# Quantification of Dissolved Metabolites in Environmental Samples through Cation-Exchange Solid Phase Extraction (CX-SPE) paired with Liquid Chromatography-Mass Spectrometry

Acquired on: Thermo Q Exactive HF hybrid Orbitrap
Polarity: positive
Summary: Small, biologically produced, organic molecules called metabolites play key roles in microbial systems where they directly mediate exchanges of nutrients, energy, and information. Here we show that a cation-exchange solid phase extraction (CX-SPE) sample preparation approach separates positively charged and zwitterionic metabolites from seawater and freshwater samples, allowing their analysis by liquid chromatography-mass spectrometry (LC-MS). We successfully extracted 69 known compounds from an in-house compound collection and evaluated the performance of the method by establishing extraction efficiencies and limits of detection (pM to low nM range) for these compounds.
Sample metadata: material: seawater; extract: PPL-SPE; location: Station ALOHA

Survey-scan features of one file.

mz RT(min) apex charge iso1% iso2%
124.087 2.26 2.7e6 1 6 4
168.123 2.26 2.3e6 - - -
89.060 2.26 9.1e5 - - -
252.144 2.26 6.9e5 - - -
190.108 2.26 5.7e5 - - -
133.086 2.26 4.8e5 - - -
130.086 2.26 4.3e5 - - -
152.071 2.26 4.3e5 - - -
179.091 2.26 4.2e5 - - -
156.102 2.26 3.7e5 - - -
135.097 2.26 2.5e5 - - -
279.134 2.26 2.4e5 - - -
388.218 2.26 2.3e5 - - -
192.096 2.26 2.0e5 - - -
309.145 2.26 2.0e5 - - -
253.128 2.28 3.4e6 1 10 4
270.155 2.28 2.4e6 1 11 5
125.082 2.28 8.8e5 - - -
225.133 2.28 6.2e5 - - -
298.186 2.28 4.3e5 - - -
170.118 2.28 4.1e5 - - -
235.118 2.28 2.5e5 - - -
188.128 2.28 2.3e5 - - -
171.113 2.29 2.4e6 1 10 -
87.092 2.37 3.3e5 - - -
130.159 2.39 2.6e5 - - -
87.092 2.48 2.3e6 - - -
112.087 2.48 2.0e6 - - -
101.071 2.48 1.4e6 - - -
111.092 2.48 1.1e6 - - -
98.072 2.48 1.0e6 - - -
73.077 2.48 7.5e5 - - -
97.077 2.48 7.4e5 - - -
85.077 2.48 5.1e5 - - -
126.103 2.48 3.7e5 - - -
140.082 2.48 3.2e5 - - -
122.072 2.48 3.2e5 - - -
137.082 2.48 2.7e5 - - -
129.102 2.48 2.6e5 - - -
154.098 2.48 2.5e5 - - -
136.087 2.48 2.5e5 - - -
127.087 2.48 2.3e5 - - -
113.108 2.48 2.2e5 - - -
209.102 2.61 5.3e5 1 10 -
309.041 2.68 2.3e6 - - -
296.046 2.68 4.4e5 - - -
254.160 2.68 2.2e5 - - -
85.077 2.82 5.1e5 - - -
144.982 2.84 2.1e6 1 5 46
429.016 2.84 9.3e5 1 6 43
411.989 2.84 9.1e5 1 6 46
353.936 2.84 4.3e5 - - -
456.027 2.84 3.4e5 - - -
250.942 2.84 3.2e5 - - -
162.009 2.86 5.0e5 1 5 46
233.915 2.86 4.3e5 - - -
235.913 2.86 3.8e5 - - -
252.940 2.86 2.9e5 - - -
370.963 2.86 2.1e5 - - -
85.077 2.98 3.5e5 - - -
253.128 3.18 3.0e5 1 13 -
138.128 3.22 3.3e5 - - -
239.175 3.31 6.1e5 - - -
87.092 3.34 3.3e5 - - -
121.040 3.47 6.1e5 1 7 -
139.050 3.47 4.3e5 1 7 -
171.084 3.59 3.0e6 1 7 -
153.074 3.59 1.8e6 1 8 -
209.102 3.76 3.5e5 - - -
150.113 3.89 6.0e5 - - -
111.092 3.91 3.8e5 1 7 -
383.153 4.66 2.7e5 - - -
130.159 4.71 2.4e6 1 9 -
245.026 4.75 2.1e5 - - -
166.086 5.07 5.5e5 1 11 -
120.081 5.08 5.6e5 1 10 -
136.062 5.10 2.3e5 - - -
174.137 5.18 2.4e5 1 13 -
367.094 5.35 1.1e7 - - -
250.988 5.35 2.5e6 - - -
116.107 5.47 3.3e5 1 7 -
91.030 5.52 3.7e5 - - -
87.056 5.84 2.5e5 - - -
141.074 6.06 5.6e6 1 6 2
142.080 6.06 1.7e6 1 7 -
199.127 6.06 4.6e5 - - -
138.055 6.06 2.5e5 1 10 -
85.077 6.24 4.6e5 - - -
112.087 6.45 1.1e7 1 5 -
111.092 6.45 6.7e6 - - -
97.077 6.45 6.2e6 - - -
98.072 6.45 4.1e6 - - -
124.087 6.45 4.0e6 1 6 -
87.092 6.45 3.4e6 - - -
122.072 6.45 2.9e6 - - -
110.072 6.45 2.8e6 1 5 5
137.082 6.45 2.4e6 - - -
113.108 6.45 2.0e6 - - -
136.087 6.45 2.0e6 - - -
101.071 6.45 1.8e6 - - -
